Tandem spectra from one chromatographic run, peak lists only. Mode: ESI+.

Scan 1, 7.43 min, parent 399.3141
145.099 57
146.073 39
171.113 48
209.145 46
251.175 63
269.191 49
302.242 100
321.261 42
360.755 39
379.289 77
380.296 51
381.313 39
389.239 43
397.312 79

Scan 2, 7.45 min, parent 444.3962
105.073 49
127.111 42
159.116 37
161.132 38
163.147 62
173.129 62
175.146 52
187.148 41
324.286 43
381.305 36
409.349 47
410.354 42
425.375 37
426.380 100

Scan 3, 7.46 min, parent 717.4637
262.179 9
347.182 8
349.199 12
350.207 10
391.242 9
405.221 17
406.227 12
636.288 9
702.471 10
713.314 7
714.326 13
715.321 10
715.506 11
717.454 100

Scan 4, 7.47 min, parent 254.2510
96.081 75
109.068 75
133.104 100
140.959 70
151.154 70
163.117 79
181.122 87
194.959 85
199.155 81
214.933 94
217.190 85
252.201 70

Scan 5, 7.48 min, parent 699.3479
362.241 40
505.215 38
561.248 51
565.285 36
579.253 49
596.256 44
621.305 100
622.304 50
667.317 55
681.321 97
682.330 46
697.283 88
697.364 50
697.398 49

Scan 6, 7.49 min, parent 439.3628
121.101 44
147.118 29
159.116 33
163.147 31
187.148 49
201.161 32
255.211 27
321.255 29
323.272 100
324.278 35
341.282 44
421.342 78
422.342 34
423.325 62

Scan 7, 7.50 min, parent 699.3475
461.239 9
495.195 11
554.288 8
561.242 8
579.250 12
580.262 12
606.241 9
621.308 30
622.308 14
649.299 15
681.331 15
697.285 38
697.436 12
699.338 100

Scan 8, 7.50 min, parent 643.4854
112.994 20
128.065 27
147.119 21
179.095 21
203.149 21
286.073 20
321.231 19
343.228 25
414.787 43
465.210 20
623.442 25
624.399 19
632.274 22
641.403 100

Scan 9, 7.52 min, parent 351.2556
99.117 22
111.087 22
131.089 23
137.998 21
142.122 23
177.129 20
238.108 22
265.083 24
279.170 30
307.201 25
335.290 100
336.294 38
348.744 34
349.179 56

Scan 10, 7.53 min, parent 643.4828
132.055 19
225.116 17
295.127 20
317.204 20
333.208 20
335.221 23
403.263 21
413.281 49
514.321 17
515.307 21
595.369 23
639.401 23
640.423 20
641.403 100

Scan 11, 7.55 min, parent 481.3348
65.096 12
144.091 12
171.115 20
261.202 12
301.348 12
387.239 12
424.332 21
434.301 14
460.347 19
461.300 24
462.297 37
462.359 16
473.279 12
479.311 100

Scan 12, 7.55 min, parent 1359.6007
155.069 5
156.072 6
227.913 5
441.320 8
442.342 5
459.347 7
498.196 5
508.188 6
653.266 6
917.717 7
1083.520 6
1169.490 7
1357.652 6
1359.582 100

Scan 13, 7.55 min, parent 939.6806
313.209 7
441.344 7
460.352 6
461.300 16
477.294 6
479.310 47
480.317 16
481.326 100
482.332 19
483.344 15
499.339 12
588.383 7
710.973 7
937.592 6

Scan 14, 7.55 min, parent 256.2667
102.089 89
161.130 59
167.145 60
170.047 71
179.958 73
183.910 83
195.765 70
207.080 84
212.081 67
214.138 87
215.904 100
218.197 81
226.225 71
239.138 56

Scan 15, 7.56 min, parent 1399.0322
226.953 8
259.100 7
441.337 13
442.344 8
479.313 10
481.327 100
482.328 32
499.341 11
500.335 10
522.348 8
528.353 7
939.665 17
940.671 16
941.661 7

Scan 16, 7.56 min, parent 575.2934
138.093 28
220.097 11
248.089 14
277.221 12
293.207 12
301.125 15
340.231 14
372.251 12
404.279 32
426.263 14
540.321 15
573.340 13
573.408 15
575.286 100

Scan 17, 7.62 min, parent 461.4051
109.103 22
149.130 17
161.135 15
221.190 29
235.206 16
325.290 16
361.310 25
425.382 27
440.326 35
441.335 48
442.337 26
443.388 100
444.392 63
459.346 18

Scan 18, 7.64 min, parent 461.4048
121.101 14
135.115 14
149.130 13
163.149 13
177.162 14
205.160 14
221.190 25
343.301 23
425.376 15
443.387 100
443.435 26
444.383 21
445.390 14
461.398 60

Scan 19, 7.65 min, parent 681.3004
256.259 12
474.237 10
490.208 11
503.204 18
561.251 9
589.245 100
590.246 51
591.250 17
617.236 23
663.278 53
664.278 42
679.384 9
679.449 10
681.291 85

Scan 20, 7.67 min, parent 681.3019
143.084 18
256.263 25
489.187 22
503.205 34
515.207 19
543.186 17
561.248 17
582.359 22
589.241 100
590.248 66
591.252 37
617.242 24
663.277 76
664.283 64

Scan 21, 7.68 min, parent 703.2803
121.103 5
143.068 4
143.089 4
161.059 4
182.160 4
249.186 4
430.948 4
469.814 5
547.370 4
657.252 5
701.185 4
701.388 5
701.516 100
703.278 11

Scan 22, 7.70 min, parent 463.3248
110.070 10
129.015 11
133.088 11
243.069 11
294.222 12
343.226 10
350.901 11
393.215 17
402.868 11
422.782 12
442.373 15
445.305 14
445.391 11
463.319 100

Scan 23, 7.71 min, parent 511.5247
160.129 8
172.184 8
193.110 8
214.918 9
254.285 8
256.262 100
257.115 8
257.269 11
276.040 8
276.199 11
341.742 8
465.265 9
467.339 10
509.336 45

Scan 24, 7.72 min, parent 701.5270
271.122 44
304.955 40
323.274 42
369.294 100
381.177 41
430.919 37
480.137 38
545.309 36
591.772 40
600.241 36
669.508 41
669.931 39
687.961 40
699.414 57

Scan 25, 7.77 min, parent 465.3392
108.080 5
167.103 5
239.141 5
288.180 5
295.223 7
345.145 5
358.973 5
383.186 5
387.239 7
423.312 5
462.332 8
463.243 5
463.309 17
465.334 100

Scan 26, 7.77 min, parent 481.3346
213.091 54
213.170 51
219.083 53
246.051 49
266.069 52
283.178 54
307.686 59
439.319 67
441.125 55
458.242 52
463.314 56
463.716 54
478.385 56
479.316 100

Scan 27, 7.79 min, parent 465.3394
107.088 3
157.101 4
181.083 3
183.114 3
240.155 3
253.087 3
305.224 5
369.307 3
423.231 3
445.254 3
462.326 8
463.271 4
463.312 6
465.333 100

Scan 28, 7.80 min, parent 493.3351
111.085 12
119.089 8
145.060 9
149.091 9
185.134 9
286.183 10
331.213 9
371.655 10
385.256 10
421.228 10
427.324 8
464.308 10
476.319 9
493.329 100

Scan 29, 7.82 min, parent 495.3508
116.062 11
121.064 10
121.101 9
191.077 13
195.142 12
364.222 11
368.990 10
378.223 9
446.391 10
451.316 16
452.772 9
467.275 11
477.328 16
493.326 100

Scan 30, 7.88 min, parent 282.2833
114.091 24
130.118 26
135.115 35
139.111 32
149.132 23
195.170 30
198.182 50
241.150 23
242.164 24
247.244 91
252.157 23
265.250 100
275.141 23
280.157 23

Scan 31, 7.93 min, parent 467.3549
107.086 11
121.101 11
131.084 10
147.061 12
147.117 11
150.106 11
157.096 10
294.246 10
301.249 11
318.213 11
353.258 12
373.226 10
465.332 59
467.351 100

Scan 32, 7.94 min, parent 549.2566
436.219 51
437.229 52
449.232 49
462.248 41
475.211 51
476.219 100
477.226 52
479.236 52
490.244 43
505.204 58
505.254 55
520.202 54
521.253 48
547.230 51

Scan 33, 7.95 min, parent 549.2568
437.230 4
448.223 5
475.203 4
476.220 8
477.217 6
477.240 5
478.225 4
488.220 4
489.260 4
505.266 5
519.237 4
520.227 5
547.232 17
549.249 100

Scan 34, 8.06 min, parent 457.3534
132.096 10
174.088 12
202.093 11
215.145 10
232.928 10
251.141 13
317.224 10
350.707 10
369.288 11
387.259 10
409.353 12
414.341 10
455.326 14
457.347 100

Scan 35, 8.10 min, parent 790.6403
304.264 13
305.265 7
307.275 6
344.196 7
433.290 7
450.332 6
452.281 6
463.327 7
487.865 7
509.359 100
510.365 38
511.365 13
513.375 6
550.383 10

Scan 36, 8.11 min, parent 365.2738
151.095 9
152.127 14
158.963 12
247.189 9
267.257 9
277.215 9
305.269 12
316.151 12
320.230 22
338.232 14
347.263 26
354.751 9
363.165 10
365.268 100

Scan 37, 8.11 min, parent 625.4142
122.113 10
175.145 10
308.186 11
325.156 11
333.206 13
341.271 10
345.241 100
346.243 24
449.268 11
483.308 10
581.064 12
623.249 47
623.386 17
625.406 44

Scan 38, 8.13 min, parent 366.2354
176.153 19
263.026 19
285.090 19
301.245 21
303.262 26
318.212 29
320.226 100
336.224 25
338.227 26
347.193 19
347.253 38
347.317 37
364.307 22
366.235 74

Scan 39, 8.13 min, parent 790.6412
163.152 12
203.138 11
235.148 11
293.045 13
304.258 13
305.260 14
377.300 11
462.329 12
507.342 25
508.344 12
509.312 12
509.360 100
510.358 31
545.351 11

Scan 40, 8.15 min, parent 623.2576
141.019 35
311.136 48
340.231 35
345.241 67
474.204 36
485.288 38
490.202 53
491.206 45
518.196 36
521.268 54
545.220 100
563.215 37
573.219 84
605.240 41

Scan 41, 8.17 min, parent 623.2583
143.084 12
158.967 10
293.213 11
340.297 11
345.239 100
346.242 22
369.301 10
420.881 10
491.191 9
517.179 9
518.199 11
530.191 12
574.222 11
621.384 12

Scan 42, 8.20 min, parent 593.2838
230.112 41
332.155 50
387.227 43
397.233 49
421.228 65
429.218 44
463.176 43
478.201 67
491.207 96
492.220 100
538.295 46
549.273 50
566.263 71
576.284 63

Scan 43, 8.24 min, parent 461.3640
115.043 9
135.121 9
145.108 10
146.105 9
290.150 11
293.168 10
321.135 9
361.236 15
381.270 10
441.338 22
443.180 9
443.348 12
445.395 9
461.360 100

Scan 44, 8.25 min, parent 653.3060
491.204 2
502.241 3
546.263 2
548.276 5
575.265 10
576.268 3
592.280 3
603.253 3
607.291 3
608.301 3
635.285 6
636.278 4
651.420 3
653.297 100

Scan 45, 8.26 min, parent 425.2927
121.098 9
135.112 9
159.115 9
245.243 10
250.192 10
288.920 12
319.752 11
376.173 9
404.360 28
405.350 12
407.198 9
408.190 10
423.327 11
425.288 100

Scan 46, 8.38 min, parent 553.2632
90.977 5
109.101 5
133.098 5
198.036 5
314.680 6
325.258 5
479.352 6
509.364 11
510.359 8
511.374 6
520.369 5
535.339 5
551.342 16
553.258 100

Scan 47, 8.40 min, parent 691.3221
201.171 61
231.099 98
238.053 67
265.148 71
267.171 92
335.227 63
345.245 76
687.301 71
687.398 65
688.378 62
688.419 76
688.449 83
689.420 93
689.478 100

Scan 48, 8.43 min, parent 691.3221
138.103 11
209.153 10
213.161 10
249.110 10
375.668 10
428.258 10
445.307 9
519.248 9
660.361 10
673.444 13
687.434 13
688.456 13
689.465 26
691.313 100

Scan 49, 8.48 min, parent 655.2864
424.240 46
505.230 77
524.269 43
541.379 45
551.266 42
553.244 84
568.261 81
609.273 61
611.287 43
651.420 61
652.385 41
652.443 75
653.300 63
653.441 100

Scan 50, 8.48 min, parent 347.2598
86.960 67
97.098 71
164.965 59
199.020 69
235.991 57
253.248 57
257.000 64
290.679 74
305.084 64
305.143 67
317.206 80
328.206 63
345.155 60
345.240 100

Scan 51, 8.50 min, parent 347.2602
130.070 87
157.101 89
181.100 80
233.086 69
246.110 72
281.903 81
301.210 81
307.665 100
327.298 94
345.083 72
345.149 74
345.230 63

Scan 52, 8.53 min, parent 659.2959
160.091 6
188.158 6
339.288 12
340.275 6
340.299 8
345.131 9
359.230 8
449.795 6
655.370 7
655.466 11
656.445 9
657.371 7
657.438 11
659.287 100

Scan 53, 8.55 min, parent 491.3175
140.075 5
219.099 5
220.934 6
395.737 5
442.242 5
449.386 6
451.343 5
455.332 6
462.252 5
468.399 5
489.297 6
489.354 9
489.805 5
491.311 100

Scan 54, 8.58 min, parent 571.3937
149.093 50
153.085 48
220.939 47
273.170 59
288.244 48
439.342 50
509.417 60
512.323 49
515.269 50
528.742 52
534.409 48
541.458 55
552.414 51
569.317 100

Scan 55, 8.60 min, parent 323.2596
134.979 10
205.140 8
207.060 8
236.003 8
249.076 8
251.112 13
272.703 8
279.231 21
281.696 10
288.172 10
290.194 9
302.195 8
321.242 10
323.255 100

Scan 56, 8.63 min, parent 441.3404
111.120 12
145.102 9
171.115 9
289.130 9
317.212 12
339.232 8
341.175 10
341.248 8
356.684 7
361.288 8
373.260 8
379.299 22
439.336 10
441.335 100

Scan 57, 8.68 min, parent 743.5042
221.156 88
291.197 76
331.191 74
359.203 73
431.250 68
565.003 72
576.519 90
669.271 74
674.446 69
734.887 80
739.401 87
741.164 74
741.434 100
741.471 89

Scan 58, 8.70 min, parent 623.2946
245.084 4
477.234 4
504.242 4
515.242 5
531.239 9
550.261 6
551.260 9
559.234 7
605.278 6
620.389 4
621.375 4
621.426 4
621.473 4
623.286 100

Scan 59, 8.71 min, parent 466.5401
111.076 8
122.102 6
137.099 6
187.040 8
231.227 6
233.089 6
265.122 6
277.291 6
313.079 6
320.240 7
413.373 6
431.392 11
463.317 8
466.534 100

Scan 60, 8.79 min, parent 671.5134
171.087 7
283.119 7
303.217 8
391.323 7
455.206 7
505.221 17
526.307 7
537.272 9
551.259 8
603.948 7
668.322 22
668.419 8
669.297 36
671.510 100

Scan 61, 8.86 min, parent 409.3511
109.100 10
121.100 11
149.132 9
159.118 9
173.133 14
187.148 12
199.147 13
309.257 21
310.258 9
391.335 33
392.338 15
393.302 9
407.336 15
409.346 100

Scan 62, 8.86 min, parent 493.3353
170.052 10
192.190 10
243.289 12
251.147 12
274.053 11
420.232 11
429.359 16
454.709 12
460.375 10
471.355 10
480.747 10
485.327 12
491.355 25
493.329 100

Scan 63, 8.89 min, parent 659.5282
152.064 11
167.075 9
173.094 10
174.056 10
204.966 10
271.079 10
385.662 12
521.269 10
608.269 13
617.403 10
627.224 10
657.411 14
657.455 17
659.521 100

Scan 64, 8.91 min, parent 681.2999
480.214 12
516.214 18
517.220 18
518.229 14
562.228 13
563.265 17
580.256 24
589.243 30
590.245 17
613.334 11
663.278 41
664.293 21
679.445 12
681.290 100

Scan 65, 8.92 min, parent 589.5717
131.082 3
171.120 3
181.089 3
237.188 4
241.198 3
249.116 3
306.276 100
307.280 19
308.282 6
352.237 3
373.238 4
531.239 4
587.339 3
587.426 10

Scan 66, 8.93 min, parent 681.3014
436.221 3
479.205 3
506.191 4
517.222 8
563.266 8
564.265 6
580.276 6
589.239 8
590.245 3
663.280 23
664.289 9
677.434 3
679.449 4
681.291 100

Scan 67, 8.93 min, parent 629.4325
117.068 72
179.108 58
195.103 55
286.153 56
289.160 67
347.292 78
353.223 62
399.216 56
454.335 58
471.289 100
515.380 64
599.436 62
627.426 78
627.466 67

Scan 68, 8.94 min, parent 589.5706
153.073 10
163.043 9
242.077 10
275.180 8
306.276 100
307.282 24
319.218 8
384.163 9
546.755 9
547.253 9
567.333 8
572.531 9
586.439 10
587.404 14

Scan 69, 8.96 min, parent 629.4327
163.081 85
169.049 79
173.094 87
189.093 87
209.012 77
219.142 100
247.132 79
264.070 95
282.104 79
312.157 81
337.099 94
346.140 94
396.279 81
589.339 94

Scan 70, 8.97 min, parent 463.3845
157.081 45
213.158 46
231.139 42
251.156 42
307.236 42
320.229 45
334.182 55
347.219 46
372.192 55
397.329 100
398.336 81
445.370 45
447.321 46
461.283 72

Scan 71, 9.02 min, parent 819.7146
111.079 6
293.138 7
293.199 6
329.069 6
397.329 100
398.331 50
399.334 12
445.361 7
468.146 6
494.783 7
504.342 7
528.583 7
776.286 7
816.516 8

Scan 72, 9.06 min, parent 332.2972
115.050 81
183.117 65
209.939 75
223.057 57
277.145 100
277.221 60
283.101 66
285.689 76
290.034 62
310.051 69
315.118 57

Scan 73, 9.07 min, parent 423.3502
105.073 49
161.092 42
161.130 42
165.093 49
173.139 54
177.131 43
213.184 40
217.156 72
223.096 51
248.244 50
301.908 43
381.318 53
388.744 42
405.370 100

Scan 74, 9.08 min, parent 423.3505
121.101 3
123.078 3
149.130 2
163.146 3
325.254 3
327.267 3
391.351 2
397.354 4
407.327 4
408.339 3
409.344 4
413.378 3
421.231 9
423.345 100

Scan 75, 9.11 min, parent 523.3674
121.101 63
133.098 61
268.197 64
365.086 68
374.986 65
424.335 61
480.500 61
485.365 100
486.371 61
494.898 59
509.432 64
520.591 68
521.351 89
521.451 64

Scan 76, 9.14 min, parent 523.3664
166.089 12
213.103 13
228.196 9
255.130 10
279.200 9
320.775 9
445.350 10
472.324 10
476.203 10
480.325 9
486.372 9
506.073 9
520.354 12
523.361 100

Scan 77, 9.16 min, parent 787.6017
174.940 79
215.104 69
237.044 69
243.100 75
311.161 72
319.197 72
324.263 100
327.025 87
335.227 81
355.055 69
367.241 72
422.202 78
479.278 76
786.054 75

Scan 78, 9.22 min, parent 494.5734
193.860 61
220.071 61
297.213 74
340.216 61
345.201 60
348.266 78
392.355 78
422.340 65
451.333 65
453.338 69
478.359 68
491.313 92
492.347 97
492.543 100

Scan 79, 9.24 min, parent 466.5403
110.099 61
127.073 71
157.103 76
164.952 60
227.169 67
231.173 65
323.228 62
373.141 66
375.718 79
401.311 63
451.375 60
463.314 100
463.391 65
463.773 79

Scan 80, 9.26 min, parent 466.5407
162.954 66
184.012 56
234.169 54
273.124 59
285.174 54
289.002 62
391.082 77
411.704 58
425.330 81
449.390 80
450.361 55
463.314 89
464.290 100
464.345 67

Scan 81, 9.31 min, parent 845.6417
147.076 12
201.140 11
211.152 11
215.102 11
331.166 12
358.329 11
359.222 11
385.229 11
542.714 12
719.395 19
842.555 19
843.504 20
843.848 11
845.629 100

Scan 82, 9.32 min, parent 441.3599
129.053 80
131.087 92
155.094 82
167.104 80
173.094 75
187.152 85
188.117 100
209.092 74
213.112 75
221.167 92
227.178 72
228.063 88
291.154 74
402.748 80

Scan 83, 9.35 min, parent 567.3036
90.975 47
151.009 53
226.946 45
281.183 50
297.127 49
383.301 49
398.199 49
477.253 59
492.147 45
504.241 49
523.306 67
524.300 45
539.256 100
549.291 95

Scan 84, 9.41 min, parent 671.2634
129.073 7
179.107 6
226.946 10
226.975 7
565.231 6
566.237 9
667.313 25
668.307 17
668.392 12
669.300 8
669.328 7
669.437 6
669.459 9
671.255 100

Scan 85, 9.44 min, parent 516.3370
173.149 4
188.034 6
203.115 4
206.040 8
219.047 14
274.069 14
353.197 4
465.295 4
475.331 4
498.315 6
500.319 4
513.357 4
513.883 4
516.329 100

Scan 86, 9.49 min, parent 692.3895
249.146 6
473.226 8
584.338 12
585.339 8
600.332 21
601.331 18
628.322 8
674.368 100
675.372 41
676.375 11
689.460 13
689.501 8
690.465 6
692.383 19

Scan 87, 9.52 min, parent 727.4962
243.113 44
305.147 45
328.185 56
415.255 75
452.348 58
470.356 100
471.359 60
498.351 80
557.326 45
599.363 52
613.415 53
661.490 46
663.463 52
725.500 69

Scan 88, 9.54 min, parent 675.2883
498.207 15
503.249 24
535.268 24
536.269 22
549.285 100
550.288 56
551.292 19
557.257 13
571.263 24
587.247 18
599.257 13
600.255 15
616.267 13
673.464 14

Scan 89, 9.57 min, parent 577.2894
395.219 9
419.237 9
433.205 16
447.214 9
449.251 9
450.229 10
475.203 9
521.264 20
521.297 15
522.249 14
549.288 12
550.294 24
575.392 11
577.282 100

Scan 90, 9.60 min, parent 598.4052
169.067 11
226.947 10
314.249 10
461.769 10
548.819 10
572.946 11
575.383 10
578.423 11
584.470 10
595.380 21
595.914 25
596.377 18
596.439 11
598.397 100

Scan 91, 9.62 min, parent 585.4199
242.926 7
287.083 7
294.991 7
306.142 8
370.283 7
446.892 8
485.362 8
518.260 7
551.840 8
567.423 8
568.457 7
582.363 7
583.854 7
585.412 100

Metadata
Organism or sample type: Cyanobacteria
Instrument: maXis
Preparation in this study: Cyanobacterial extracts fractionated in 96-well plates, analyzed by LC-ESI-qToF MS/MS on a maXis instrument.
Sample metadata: method: LC-ESI-qToF MS/MS, maXis
Data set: Cyanobacteria
